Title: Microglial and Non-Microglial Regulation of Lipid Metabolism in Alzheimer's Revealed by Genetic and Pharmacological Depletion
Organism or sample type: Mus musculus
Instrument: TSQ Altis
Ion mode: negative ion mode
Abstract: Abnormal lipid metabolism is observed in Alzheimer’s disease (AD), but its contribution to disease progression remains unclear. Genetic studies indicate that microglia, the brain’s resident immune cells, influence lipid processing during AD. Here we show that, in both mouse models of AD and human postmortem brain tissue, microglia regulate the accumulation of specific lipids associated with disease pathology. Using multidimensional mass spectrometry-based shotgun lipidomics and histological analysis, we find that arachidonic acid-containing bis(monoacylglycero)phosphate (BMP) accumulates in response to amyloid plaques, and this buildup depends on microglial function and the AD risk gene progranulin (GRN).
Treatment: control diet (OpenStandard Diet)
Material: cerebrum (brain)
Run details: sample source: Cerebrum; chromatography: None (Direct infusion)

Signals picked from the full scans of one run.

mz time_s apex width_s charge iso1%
629.9 21 5.6e4 22 - -
800.6 21 5.3e4 10 - -
743.4 21 5.3e4 14 - -
624.7 21 5.1e4 24 1 63
674.5 21 4.9e4 12 - -
812.1 21 4.8e4 10 - -
861.8 21 4.3e4 13 - -
860.2 21 4.2e4 5 - -
900.6 21 4.1e4 13 1 65
607.2 21 4.0e4 6 - -
827.5 21 3.9e4 11 1 60
925.2 21 3.8e4 6 - -
981.3 21 3.8e4 9 - -
618.3 21 3.4e4 10 - -
975.7 21 3.1e4 14 - -
933.0 21 2.9e4 12 - -
922.9 21 2.5e4 6 - -
954.9 21 2.3e4 17 - -
669.6 22 7.5e4 6 - -
744.2 22 7.5e4 11 - -
719.5 22 6.9e4 9 - -
693.8 22 6.9e4 13 - -
701.8 22 6.4e4 13 - -
690.6 22 6.2e4 14 - -
684.8 22 5.7e4 13 - -
666.8 22 5.4e4 16 - -
787.5 22 5.4e4 13 - -
760.1 22 4.8e4 10 - -
803.4 22 4.7e4 21 - -
855.8 22 4.3e4 6 - -
677.4 22 4.2e4 4 - -
979.3 22 3.9e4 13 - -
683.2 22 3.8e4 7 - -
634.1 22 3.6e4 9 - -
799.7 22 3.4e4 8 - -
985.6 22 3.3e4 11 - -
929.3 22 2.4e4 11 - -
721.2 22 6.8e4 9 - -
606.7 22 6.6e4 11 - -
650.5 22 5.6e4 10 - -
767.3 22 5.6e4 10 - -
792.2 22 5.6e4 6 - -
646.9 22 5.4e4 14 - -
703.9 22 5.3e4 15 - -
649.7 22 5.2e4 18 - -
639.7 22 5.0e4 11 - -
620.7 22 4.6e4 18 - -
733.7 22 4.5e4 17 - -
692.2 22 4.4e4 8 - -
784.2 22 4.1e4 3 - -
868.3 22 3.8e4 22 - -
996.9 22 3.5e4 3 - -
988.0 22 3.4e4 10 - -
841.8 22 3.4e4 9 - -
974.7 22 3.0e4 6 - -
994.7 22 2.0e4 8 - -
626.3 23 6.4e4 10 - -
960.5 23 6.2e4 6 - -
775.8 23 6.2e4 10 - -
732.0 23 5.9e4 14 - -
644.8 23 5.8e4 18 - -
779.0 23 5.7e4 12 - -
611.8 23 5.7e4 10 - -
771.4 23 5.7e4 20 - -
666.2 23 5.6e4 22 - -
778.2 23 5.6e4 8 - -
780.7 23 5.5e4 7 - -
673.6 23 5.4e4 17 - -
650.9 23 5.2e4 6 - -
697.3 23 5.1e4 18 - -
736.6 23 4.8e4 18 - -
681.1 23 4.7e4 22 - -
998.4 23 4.5e4 8 - -
907.8 23 4.5e4 10 - -
861.4 23 4.1e4 11 - -
982.5 23 4.1e4 15 - -
714.9 23 4.0e4 6 - -
800.1 23 3.9e4 15 - -
890.2 23 3.8e4 6 - -
911.6 23 3.5e4 7 - -
965.7 23 3.4e4 10 - -
953.0 23 3.2e4 22 - -
996.1 23 3.1e4 6 - -
672.8 24 7.7e4 9 - -
668.8 24 7.1e4 8 - -
665.6 24 6.9e4 13 - -
850.4 24 6.8e4 14 - -
816.5 24 6.5e4 12 - -
652.7 24 5.7e4 10 - -
601.6 24 5.6e4 14 - -
634.7 24 5.6e4 4 - -
702.8 24 5.5e4 7 - -
661.0 24 5.5e4 14 - -
628.2 24 5.2e4 16 - -
826.1 24 5.2e4 13 - -
617.6 24 5.1e4 6 - -
693.1 24 5.1e4 9 - -
706.5 24 5.0e4 15 - -
936.4 24 4.3e4 14 - -
872.6 24 4.2e4 8 - -
904.7 24 4.2e4 8 - -
663.4 24 4.1e4 17 - -
948.2 24 4.0e4 8 - -
895.6 24 3.6e4 13 - -
964.9 24 3.3e4 10 - -
970.1 24 3.0e4 6 - -
971.7 24 3.0e4 7 - -
867.5 24 3.0e4 10 - -
933.9 24 2.6e4 15 - -
751.2 25 8.9e4 9 - -
738.2 25 7.8e4 4 1 73
677.9 25 7.4e4 13 - -
689.7 25 7.2e4 15 - -
647.8 25 7.0e4 11 - -
691.5 25 6.5e4 10 - -
704.9 25 6.4e4 10 - -
863.0 25 5.7e4 7 - -
657.2 25 5.6e4 34 - -
615.9 25 5.5e4 6 - -
806.0 25 5.5e4 6 - -
635.5 25 5.4e4 6 - -
642.5 25 5.3e4 6 - -
613.8 25 5.3e4 6 - -
713.0 25 5.2e4 10 - -
670.3 25 5.2e4 6 - -
912.4 25 4.9e4 10 - -
696.8 25 4.9e4 11 - -
897.4 25 4.9e4 10 - -
682.8 25 4.8e4 19 - -
640.5 25 4.8e4 6 - -
818.0 25 4.7e4 5 - -
715.5 25 4.5e4 6 - -
722.1 25 4.4e4 7 - -
680.2 25 4.4e4 6 - -
935.5 25 4.1e4 13 - -
748.1 25 4.1e4 6 - -
992.4 25 3.9e4 9 - -
951.7 25 3.5e4 17 - -
940.6 25 3.2e4 17 - -
979.7 25 1.8e4 10 - -
608.8 26 8.2e4 14 - -
694.6 26 6.9e4 9 - -
602.7 26 6.8e4 10 - -
654.6 26 6.6e4 3 - -
713.8 26 6.3e4 16 - -
610.9 26 6.3e4 10 - -
607.7 26 6.3e4 6 - -
612.7 26 5.8e4 10 - -
604.7 26 5.7e4 18 - -
627.8 26 5.7e4 10 - -
879.3 26 5.4e4 16 - -
626.0 26 5.3e4 25 - -
605.1 26 5.2e4 18 - -
801.9 26 5.2e4 4 - -
802.9 26 5.1e4 10 - -
707.6 26 5.1e4 13 - -
815.4 26 5.0e4 18 - -
656.2 26 4.9e4 10 - -
881.2 26 4.7e4 10 1 80
871.8 26 4.7e4 14 1 83
641.3 26 4.6e4 6 - -
982.1 26 4.4e4 6 - -
657.7 26 4.2e4 14 - -
930.7 26 4.0e4 10 1 82
829.2 26 3.8e4 6 - -
972.6 26 3.8e4 10 - -
942.8 26 3.7e4 24 - -
949.9 26 3.6e4 11 1 68
800.9 26 3.4e4 10 - -
894.1 26 3.1e4 7 - -
857.1 26 3.1e4 7 - -
986.1 26 2.7e4 8 - -
934.5 26 2.7e4 18 - -
605.8 26 6.6e4 4 - -
614.8 26 6.0e4 13 - -
927.0 26 5.7e4 6 - -
667.4 26 5.5e4 12 - -
629.4 26 5.5e4 22 - -
878.9 26 5.5e4 6 - -
732.9 26 5.2e4 44 - -
681.9 26 5.1e4 17 - -
864.2 26 5.1e4 8 - -
904.0 26 5.0e4 13 - -
716.9 26 4.9e4 14 - -
623.5 26 4.8e4 18 - -
697.8 26 4.7e4 18 - -
968.8 26 4.7e4 4 - -
700.0 26 4.6e4 14 - -
923.6 26 4.5e4 16 - -
921.9 26 4.3e4 5 - -
954.4 26 4.2e4 7 - -
713.4 26 4.2e4 10 - -
910.7 26 4.2e4 15 - -
828.7 26 4.2e4 7 - -
916.9 26 4.2e4 6 - -
957.6 26 4.2e4 10 - -
980.2 26 3.9e4 9 - -
631.8 26 3.8e4 30 - -
913.8 26 3.7e4 9 - -
632.8 26 3.5e4 11 - -
870.4 26 3.5e4 5 - -
962.0 26 3.4e4 9 1 71
977.4 26 3.4e4 11 - -
833.2 26 3.3e4 4 - -
875.5 26 3.0e4 6 - -
896.3 26 2.9e4 12 - -
947.6 26 2.8e4 13 - -
984.5 26 2.8e4 8 - -
807.2 27 6.5e4 14 - -
675.4 27 6.5e4 23 - -
668.2 27 6.3e4 10 - -
676.7 27 6.1e4 13 - -
811.3 27 6.1e4 6 - -
902.1 27 6.0e4 10 - -
651.3 27 5.8e4 30 - -
696.0 27 5.7e4 17 - -
695.1 27 5.7e4 14 - -
630.9 27 5.5e4 19 - -
823.1 27 5.4e4 9 - -
638.9 27 5.4e4 38 - -
905.9 27 5.3e4 6 - -
671.4 27 5.3e4 33 - -
720.5 27 5.3e4 13 - -
926.5 27 5.1e4 12 1 79
944.4 27 5.0e4 7 - -
843.6 27 4.9e4 8 - -
868.7 27 4.8e4 12 1 76
928.6 27 4.8e4 11 - -
804.9 27 4.7e4 9 - -
610.6 27 4.7e4 9 - -
636.0 27 4.7e4 14 - -
646.2 27 4.5e4 5 - -
830.7 27 4.4e4 10 - -
734.4 27 4.0e4 32 - -
896.7 27 3.6e4 20 - -
706.9 27 3.6e4 13 - -
935.0 27 3.2e4 19 - -
916.2 27 2.9e4 3 - -
846.0 27 2.9e4 6 - -
665.0 28 7.1e4 15 - -
623.0 28 6.2e4 9 - -
787.9 28 6.2e4 7 - -
698.5 28 6.1e4 13 - -
941.7 28 4.8e4 26 - -
609.1 28 4.7e4 8 - -
619.2 28 4.7e4 18 - -
735.2 28 4.3e4 25 - -
633.7 28 4.2e4 20 - -
898.0 28 4.0e4 9 - -
859.7 28 3.9e4 16 - -
993.5 28 3.7e4 10 - -
973.9 28 3.2e4 10 - -
704.4 28 2.5e4 6 - -
821.6 29 7.9e4 26 - -
725.4 29 7.5e4 29 - -
730.9 29 7.3e4 12 - -
600.4 29 6.7e4 10 - -
694.4 29 6.6e4 17 - -
621.2 29 5.7e4 14 - -
761.5 29 5.6e4 26 - -
728.1 29 5.3e4 7 - -
733.4 29 5.0e4 6 - -
615.4 29 4.5e4 10 - -
853.0 29 4.3e4 20 1 75
867.2 29 3.8e4 7 - -
758.9 30 5.8e4 10 - -
887.4 30 5.2e4 9 - -
883.0 30 4.9e4 13 - -
655.4 30 4.6e4 6 - -
814.6 30 3.6e4 20 - -
909.5 30 3.3e4 9 - -
905.0 30 3.0e4 7 - -
985.6 30 2.9e4 2 - -
977.0 30 1.5e4 10 - -
782.8 30 5.7e4 22 - -
863.7 30 5.5e4 18 - -
643.0 30 5.3e4 15 - -
645.4 30 5.2e4 18 - -
892.8 30 3.4e4 11 - -
951.3 30 3.0e4 12 - -
640.8 30 2.9e4 6 - -
634.6 30 2.8e4 5 - -
999.0 30 2.8e4 7 - -
989.7 30 2.4e4 15 - -
752.5 31 1.0e5 14 - -
786.5 31 7.7e4 5 - -
793.9 31 7.6e4 14 - -
858.0 31 6.5e4 6 - -
601.2 31 6.2e4 6 - -
861.7 31 5.2e4 9 - -
716.0 31 4.8e4 10 - -
797.3 31 4.4e4 4 - -
948.7 31 3.8e4 10 - -
868.3 31 3.8e4 6 - -
959.7 31 2.8e4 14 - -
967.0 31 2.3e4 7 - -
722.5 32 1.2e5 28 - -
809.6 32 8.4e4 8 - -
603.9 32 5.3e4 20 - -
643.5 32 4.3e4 6 - -
831.7 32 4.2e4 12 - -
873.7 32 4.1e4 13 - -
813.1 32 4.0e4 6 - -
869.1 32 4.0e4 10 - -
958.2 32 3.5e4 10 - -
929.0 32 3.1e4 5 - -
749.5 33 1.3e5 31 - -
845.1 33 6.6e4 7 - -
883.8 33 5.9e4 12 - -
802.4 33 5.3e4 21 - -
732.6 33 4.2e4 6 - -
667.8 33 3.7e4 4 - -
913.0 33 3.7e4 28 - -
933.5 33 3.7e4 18 - -
900.0 33 3.2e4 6 - -
630.5 33 3.2e4 11 - -
992.7 33 3.1e4 25 - -
980.9 33 2.9e4 28 - -
938.1 33 2.6e4 14 - -
798.7 34 6.9e4 24 - -
622.2 34 6.1e4 8 - -
826.7 34 5.9e4 8 1 80
676.0 34 5.8e4 13 - -
824.2 34 5.6e4 10 - -
663.9 34 5.6e4 18 - -
679.6 34 4.8e4 3 - -
904.6 34 4.2e4 6 - -
919.8 34 3.1e4 12 - -
969.8 34 3.0e4 10 1 76
755.5 34 8.3e4 12 - -
608.0 34 5.4e4 15 - -
602.0 34 5.3e4 9 - -
691.2 34 4.8e4 12 - -
973.1 34 4.0e4 13 - -
656.6 34 3.9e4 13 - -
895.1 34 3.4e4 11 - -
929.7 34 3.3e4 6 - -
964.8 34 3.1e4 7 - -
931.5 34 3.1e4 10 - -
962.7 34 2.6e4 10 - -
960.1 34 2.6e4 5 - -
876.9 34 2.6e4 5 - -
600.6 35 7.6e4 6 - -
760.0 35 5.3e4 16 - -
952.8 35 3.4e4 6 - -
986.4 35 2.9e4 3 - -
903.7 35 2.9e4 10 - -
984.0 35 1.9e4 10 - -
818.3 36 6.8e4 6 - -
683.0 36 6.3e4 10 - -
825.7 36 5.1e4 22 - -
761.9 36 4.0e4 6 - -
954.5 36 4.0e4 10 - -
604.4 36 3.9e4 8 - -
875.2 36 3.1e4 19 - -
863.2 36 2.6e4 5 - -
958.7 36 1.9e4 12 - -
660.4 37 6.2e4 3 1 63
702.4 37 5.8e4 21 - -
800.8 37 5.6e4 16 - -
733.8 37 4.5e4 4 - -
867.8 37 3.6e4 19 - -
941.3 37 2.6e4 4 - -
944.1 37 2.1e4 8 - -
723.5 38 8.1e4 31 - -
730.6 38 6.9e4 12 - -
846.7 38 6.5e4 38 - -
659.7 38 6.2e4 7 - -
807.4 38 5.8e4 14 - -
650.4 38 5.2e4 10 - -
869.6 38 4.0e4 9 - -
648.6 38 3.7e4 11 - -
978.6 38 3.1e4 19 - -
957.0 38 3.1e4 6 - -
821.3 38 4.9e4 6 - -
640.9 38 4.2e4 16 - -
916.4 38 3.4e4 7 - -
606.6 38 3.4e4 8 - -
928.1 38 2.9e4 13 - -
709.9 38 2.8e4 7 - -
935.8 38 2.7e4 8 - -
923.1 38 2.3e4 9 - -
965.4 38 2.2e4 14 - -
642.1 39 6.9e4 13 - -
784.9 39 6.3e4 5 - -
714.6 39 5.5e4 27 - -
814.2 39 5.3e4 10 - -
852.7 39 4.4e4 10 - -
682.2 39 4.0e4 8 - -
829.6 39 2.5e4 6 - -
984.5 39 2.2e4 14 - -
759.5 40 5.1e4 37 - -
719.1 40 5.0e4 7 - -
844.0 40 4.3e4 5 - -
913.4 40 4.2e4 10 - -
943.7 40 4.1e4 24 - -
909.5 40 3.8e4 19 - -
998.5 40 2.9e4 14 - -
982.8 40 2.9e4 16 - -
854.5 40 2.5e4 14 - -
